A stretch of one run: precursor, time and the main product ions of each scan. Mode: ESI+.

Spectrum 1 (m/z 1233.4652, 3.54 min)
607.2386:12 644.2869:24 721.2814:14 819.2583:15 842.3502:17 843.3510:14 923.3461:20 970.4164:24 1021.3177:29 1022.3134:13 1068.3895:16 1135.4875:54 1136.4875:30 1233.4614:100

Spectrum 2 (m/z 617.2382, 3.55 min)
72.0756:21 84.0400:21 86.0920:70 101.0663:19 120.0778:83 166.0842:54 185.1630:100 199.0712:20 213.1597:32 231.1116:20 276.1352:22 277.1156:28 286.1063:23 540.0083:20

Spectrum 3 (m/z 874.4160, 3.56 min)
86.0919:11 171.0732:8 185.0918:8 213.0842:28 284.1222:24 286.1407:9 355.1609:19 401.2057:100 402.2071:11 428.2215:8 456.2135:17 502.2486:14 553.2647:9 874.4109:10

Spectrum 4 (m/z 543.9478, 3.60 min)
70.0594:31 84.0393:27 101.0662:22 110.0668:43 146.0573:39 159.0895:30 188.0690:100 205.0961:24 255.1116:35 353.7047:20 471.2395:22 479.7558:20 530.2748:30 530.7797:23

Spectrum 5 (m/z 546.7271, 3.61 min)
70.0612:39 86.0920:23 101.0663:18 146.0573:21 159.0907:27 188.0694:100 226.1169:24 255.1087:38 298.6724:17 353.1989:21 367.1959:24 472.7628:20 530.2797:29 544.2705:56

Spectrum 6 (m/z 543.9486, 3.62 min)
70.0587:34 84.0398:22 101.0697:19 110.0675:30 146.0598:21 159.0884:29 188.0691:100 205.0974:20 226.1192:20 255.1103:40 272.1384:19 344.6913:16 457.2385:17 530.7830:18

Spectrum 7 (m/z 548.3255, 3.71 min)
70.0594:13 86.0920:100 136.0718:12 183.1509:22 199.1814:50 203.1045:25 211.1419:20 227.1731:16 231.0963:17 244.1656:40 302.1370:13 325.1895:38 341.1847:12 358.2087:14

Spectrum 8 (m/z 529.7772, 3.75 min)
86.0930:7 102.0514:7 110.0673:9 120.0782:100 121.0829:10 166.0840:29 186.0887:6 199.0689:5 207.1100:10 223.0971:5 235.1037:5 249.1238:34 253.1196:11 277.1197:16

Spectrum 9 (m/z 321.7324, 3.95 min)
84.0763:15 86.0919:100 87.0951:7 101.1042:5 110.0673:15 129.0991:17 130.0833:25 143.1149:60 147.1099:27 185.1636:10 199.1810:19 200.1837:5 227.1751:11 246.1829:19

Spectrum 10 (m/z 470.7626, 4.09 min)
84.0750:6 86.0925:19 120.0773:100 121.0815:9 147.1104:8 171.1104:8 181.0988:6 199.1078:7 207.1114:8 233.1658:11 248.1608:23 282.1434:7 349.2090:9 446.2628:18

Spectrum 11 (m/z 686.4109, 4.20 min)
70.0595:18 86.0899:25 112.0821:15 120.0779:100 121.0805:19 130.0626:42 132.0786:17 136.0730:96 137.0769:15 141.0986:11 159.0889:83 197.1037:17 298.6720:14 596.3349:12

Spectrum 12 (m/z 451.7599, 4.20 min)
70.0600:13 86.0921:37 113.0675:8 173.1268:100 174.1304:11 185.1008:19 195.1123:11 237.1336:21 254.1612:42 259.1558:9 302.1719:14 373.2353:12 384.2030:9 401.2294:11

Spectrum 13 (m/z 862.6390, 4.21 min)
70.0594:24 86.0919:46 112.0833:22 115.0839:19 120.0775:46 130.0621:23 136.0733:49 141.0996:13 159.0894:64 854.1376:11 854.3923:13 857.3833:11 860.8792:58 861.1345:100

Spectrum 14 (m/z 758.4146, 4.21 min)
70.0605:8 86.0922:12 102.0514:5 129.0982:4 173.0891:6 187.1070:100 188.1113:5 215.1393:5 288.1593:15 300.1517:6 399.2346:5 470.7272:4 495.2690:6 589.2944:4

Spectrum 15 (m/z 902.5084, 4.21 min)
70.0624:4 173.1280:4 212.1349:5 237.1322:6 238.1369:3 287.1462:3 302.1749:8 385.2178:4 454.2735:4 573.3586:4 702.3943:7 703.4044:3 803.4406:7 902.5089:100

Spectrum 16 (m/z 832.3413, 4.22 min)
70.0606:6 86.0919:6 229.1543:100 230.1586:14 340.1526:3 359.1182:3 409.1739:4 426.1986:3 454.1922:7 455.1817:4 541.2286:10 583.2321:6 656.2627:3 698.2625:6

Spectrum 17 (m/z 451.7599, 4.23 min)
70.0601:18 86.0924:35 113.0662:8 173.1270:100 174.1303:8 185.1015:31 195.1117:10 237.1347:23 254.1616:48 259.1550:9 302.1701:13 373.2391:13 384.2042:8 401.2297:17

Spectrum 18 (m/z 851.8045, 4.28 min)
70.0603:21 86.0918:11 229.1543:100 230.1592:12 455.1761:9 517.1759:6 633.2384:7 639.2041:9 639.7159:12 640.2122:6 802.8170:6 805.8199:20 806.3309:10 807.9998:12

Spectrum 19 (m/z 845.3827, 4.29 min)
70.0598:7 86.0923:19 112.0838:7 120.0776:8 130.0628:5 136.0729:5 159.0900:10 229.1539:100 230.1584:14 245.0777:9 843.1223:8 843.3748:10 843.6214:16 843.8737:10

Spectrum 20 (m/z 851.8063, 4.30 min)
70.0601:31 86.0914:12 120.0769:9 136.0709:13 229.1543:100 350.2054:7 579.1761:7 639.2134:20 639.7139:12 803.3216:8 805.8342:11 806.3312:8 806.8309:10 808.0197:12

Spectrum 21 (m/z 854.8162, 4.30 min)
70.0586:11 86.0897:6 120.0780:12 159.0894:10 229.1543:100 230.1569:21 245.0751:6 455.1740:11 639.2079:29 639.7114:18 803.3219:6 805.8109:7 806.8401:8 808.3140:7

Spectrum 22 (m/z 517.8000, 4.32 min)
72.0756:16 84.0387:30 84.0765:20 86.0914:24 90.0508:17 102.0516:32 120.0778:100 129.0986:44 173.1257:79 174.1290:11 201.0859:43 201.1227:36 370.2464:11 499.3240:14

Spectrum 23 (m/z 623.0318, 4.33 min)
86.0904:21 120.0781:14 215.1333:13 331.9562:11 353.9585:12 393.9718:19 413.9792:11 475.9918:29 477.9905:47 494.0013:11 540.0072:78 558.0222:33 559.0133:12 623.0332:100

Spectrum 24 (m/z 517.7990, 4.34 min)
84.0392:30 84.0776:16 86.0914:22 90.0503:11 102.0511:23 120.0773:100 129.0993:42 155.0789:10 173.1280:74 201.0853:27 201.1241:36 228.1701:12 242.1503:11 499.3254:11

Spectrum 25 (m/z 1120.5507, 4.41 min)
251.1010:17 380.1471:44 398.1673:31 399.1719:10 469.2385:11 497.2346:22 498.2386:11 611.3128:10 628.3316:100 629.3348:28 741.4122:10 890.3856:9 989.4634:12 1120.5516:17

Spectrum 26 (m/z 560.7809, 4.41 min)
70.0599:13 84.0391:10 86.0915:24 120.0764:9 132.1003:12 136.0735:30 213.0836:16 223.1070:100 224.1068:9 251.1009:33 270.1105:10 287.1381:20 380.1518:18 398.1656:25

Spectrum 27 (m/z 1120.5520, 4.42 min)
223.1069:12 251.1057:9 380.1444:26 398.1674:37 493.2354:16 497.2314:28 498.2397:15 611.3115:11 628.3307:100 629.3291:38 741.4190:15 890.3887:14 989.4662:14 1120.5551:26

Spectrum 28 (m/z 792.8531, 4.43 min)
70.0609:8 216.0990:12 229.1172:8 229.1539:100 230.1573:15 245.0757:11 340.1508:12 342.0962:7 360.1073:8 409.1747:8 455.1766:20 460.1697:12 584.2244:10 699.2528:15

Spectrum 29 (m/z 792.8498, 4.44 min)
70.0596:15 86.0922:15 216.0969:9 229.1548:100 230.1592:10 245.0768:16 340.1517:10 360.1031:12 409.1740:8 455.1789:29 460.1693:8 559.2368:6 584.2192:10 699.2415:6

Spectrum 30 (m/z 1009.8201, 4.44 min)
70.0598:7 101.0674:10 147.0747:26 226.1190:15 227.1034:12 244.1295:100 245.1313:15 261.1174:9 278.1487:11 355.1622:24 372.1919:8 389.1833:26 614.2961:9 858.3810:10

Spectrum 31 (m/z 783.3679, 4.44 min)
101.0660:22 183.1484:70 205.0966:13 211.1444:39 212.1484:9 241.0823:22 318.1857:14 352.1179:7 369.1415:100 370.1466:12 415.2387:45 416.2439:11 466.1926:34 551.2855:12

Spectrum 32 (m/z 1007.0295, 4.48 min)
136.0727:12 226.1168:19 263.1376:37 323.1687:29 355.1660:12 389.1833:9 585.3024:55 586.3024:15 665.3652:16 678.8702:9 763.4149:9 861.9602:10 875.9569:9 1007.0280:100

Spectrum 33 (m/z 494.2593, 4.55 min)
70.0599:16 86.0921:70 110.0676:83 136.0728:37 155.0784:26 166.0587:18 179.0895:18 197.1012:25 207.1245:25 208.0708:30 225.0983:100 235.1190:33 372.1676:43 424.7075:17

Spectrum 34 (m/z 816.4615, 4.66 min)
86.0922:30 159.0897:32 203.1396:11 227.1534:12 255.1493:19 269.1594:18 272.1759:100 273.1785:18 287.1729:20 297.1566:37 300.1721:24 315.1673:39 400.2567:13 483.2353:13

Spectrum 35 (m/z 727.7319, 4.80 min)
86.0913:31 101.0666:12 120.0779:29 129.0994:7 136.0737:18 187.1431:100 188.1455:16 215.1381:16 230.0745:19 293.1147:7 330.1657:7 349.1490:13 377.1453:13 389.2188:11

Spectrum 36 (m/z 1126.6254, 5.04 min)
237.1346:2 678.3896:2 1028.5608:3 1126.6256:100

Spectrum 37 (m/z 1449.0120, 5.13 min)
361.2263:5 438.2350:15 535.2874:27 536.2927:7 614.3295:22 615.3271:9 632.3380:16 633.3410:9 729.3939:100 730.3963:43 731.3954:9 876.4686:9 878.4639:4 1258.9814:5

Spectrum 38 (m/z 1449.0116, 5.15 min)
420.2297:4 438.2347:15 472.2256:4 535.2887:34 536.2898:9 614.3318:9 615.3315:5 632.3383:19 633.3445:5 729.3929:100 730.3993:41 731.3955:7 876.4578:12 877.4698:6

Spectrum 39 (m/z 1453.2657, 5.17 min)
438.2354:21 439.2379:6 517.2859:6 535.2869:22 536.2933:11 614.3269:16 615.3307:10 632.3398:22 633.3470:7 729.3948:100 730.3986:46 731.3976:17 876.4675:12 877.4636:5

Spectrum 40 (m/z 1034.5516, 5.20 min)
86.0929:14 129.0982:15 199.1798:28 215.1380:100 216.1413:12 227.1774:18 230.0740:11 244.1279:10 326.1648:11 342.2054:12 456.2439:23 457.2560:13 541.3358:12 569.3323:13

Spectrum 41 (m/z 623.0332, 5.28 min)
289.9389:9 291.9373:9 331.9543:19 393.9739:20 395.9623:10 413.9762:13 415.9740:16 455.9874:17 475.9963:24 477.9920:24 540.0078:100 541.0082:15 558.0129:34 623.0326:75

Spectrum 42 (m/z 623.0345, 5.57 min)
198.0828:12 279.1239:11 331.9546:14 352.9486:12 393.9683:19 413.9764:19 457.9849:12 475.9937:31 477.9896:39 478.9738:12 540.0086:100 541.0210:12 558.0204:48 623.0328:91

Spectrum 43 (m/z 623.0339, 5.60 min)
265.1048:10 323.1499:11 331.9519:11 393.9715:23 395.9649:17 413.9867:15 455.9956:24 457.9814:13 475.9967:15 477.9830:27 540.0068:100 541.0062:17 558.0170:35 623.0315:80

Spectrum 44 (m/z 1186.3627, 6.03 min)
70.0600:8 86.0918:8 145.0974:12 159.0859:16 173.0880:9 186.1195:10 213.0863:28 284.1254:26 286.1756:11 302.1371:7 304.1530:7 401.2056:100 402.2088:23 502.2590:14

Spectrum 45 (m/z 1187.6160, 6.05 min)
185.0889:5 213.0810:11 237.1297:7 284.1258:22 286.1739:8 314.1386:10 383.1916:10 385.1739:7 401.2049:100 402.2046:15 502.2517:30 589.2844:8 702.3663:6

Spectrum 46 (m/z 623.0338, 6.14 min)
181.0846:13 290.9286:14 293.1731:14 331.9560:16 371.9713:15 393.9717:19 413.9755:17 415.9739:13 455.9958:12 475.9952:27 477.9918:32 540.0071:100 558.0212:32 623.0297:69

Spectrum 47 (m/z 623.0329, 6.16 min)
123.0374:27 197.0770:22 265.1384:18 331.9471:21 393.9714:30 413.9817:31 415.9731:25 455.9916:34 475.9998:38 477.9953:67 540.0089:100 558.0093:44 623.0408:87

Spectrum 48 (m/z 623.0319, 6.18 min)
245.9328:13 269.9363:26 289.9478:21 331.9588:19 352.9429:18 393.9720:22 413.9696:17 415.9624:13 455.9831:18 475.9955:26 477.9917:48 540.0088:100 558.0183:51 623.0330:69

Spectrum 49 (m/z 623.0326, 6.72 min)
99.0403:10 209.0765:16 223.0914:11 269.9330:11 393.9698:14 415.9734:20 455.9874:10 457.9990:11 475.9928:29 477.9873:27 540.0072:59 541.0071:10 558.0183:36 623.0321:100

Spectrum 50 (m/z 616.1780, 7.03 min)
123.0394:13 157.0158:5 207.0968:6 237.1074:5 255.1199:11 267.1224:5 277.1397:5 540.0144:8 555.1670:9 557.1666:50 558.1720:20 616.1772:100

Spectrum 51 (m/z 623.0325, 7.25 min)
123.0397:29 137.0571:17 331.9520:20 353.9544:16 393.9761:20 413.9829:18 415.9695:19 455.9875:26 477.9921:40 478.9938:25 540.0051:84 558.0204:34 623.0351:100

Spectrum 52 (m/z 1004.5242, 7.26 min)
101.0670:64 120.0782:21 136.0721:59 187.0695:16 187.1437:100 215.1365:45 230.1505:21 267.1128:26 283.1307:32 284.1266:40 343.1974:26 344.2014:17 447.1896:39 661.3234:16

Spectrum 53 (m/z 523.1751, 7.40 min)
81.0668:6 93.0670:6 95.0820:5 124.9970:7 164.0081:6 181.0802:11 184.0715:100 185.0742:12 197.0750:5 237.1109:5 281.1389:6 339.2906:12 361.2765:9 523.1716:10

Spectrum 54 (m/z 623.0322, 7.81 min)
104.1014:20 109.0622:23 123.0370:18 181.0839:18 237.1082:27 267.1172:30 293.0969:17 307.1616:18 393.9649:28 475.9945:39 477.9931:38 540.0085:100 558.0265:19 623.0341:82

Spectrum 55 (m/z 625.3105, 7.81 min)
123.0383:10 181.0855:5 211.0993:8 223.0954:6 295.1514:5 323.1472:6 413.9837:6 455.9935:7 475.9966:7 477.9922:7 540.0072:20 558.0156:10 622.0297:100 623.0360:16

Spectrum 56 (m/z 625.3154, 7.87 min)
123.0375:6 179.0749:5 207.1012:5 331.9546:6 351.1804:5 351.9662:5 381.1806:4 393.9711:4 413.9700:7 477.9813:5 540.0132:13 558.0170:8 622.0302:100 623.0342:18

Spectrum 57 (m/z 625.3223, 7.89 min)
123.0387:10 137.0545:5 197.0841:5 223.0936:5 291.9384:6 323.1474:5 393.9714:9 413.9809:6 455.9846:5 477.9978:10 540.0084:21 558.0183:9 622.0291:100 623.0275:32

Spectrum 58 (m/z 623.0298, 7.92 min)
123.0365:17 181.0810:20 209.0740:13 287.9482:13 293.1358:11 393.9710:19 395.9629:12 413.9731:13 455.9889:14 475.9958:15 477.9901:14 540.0095:100 558.0162:42 623.0359:57

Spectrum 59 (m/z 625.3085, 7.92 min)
97.0624:5 123.0409:9 197.0762:7 209.0810:5 237.1106:8 331.9530:7 455.9815:7 475.9905:8 477.9915:12 540.0087:20 558.0287:8 622.0285:100 623.0310:32 625.3157:6

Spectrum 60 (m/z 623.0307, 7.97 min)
123.0389:39 123.1131:18 209.0760:26 293.1352:20 309.1665:29 351.9654:19 393.9646:21 455.9890:32 475.9970:41 477.9893:45 540.0037:100 558.0203:38 559.0161:34 623.0322:92

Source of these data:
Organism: Homo sapiens
Mass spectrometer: maXis
Extract: ethyl acetate and methanol
Method: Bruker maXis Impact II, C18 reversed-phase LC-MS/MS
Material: sputum
Clinical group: cystic fibrosis
Dataset: Longitudinal CF Sputum Samples
Accession: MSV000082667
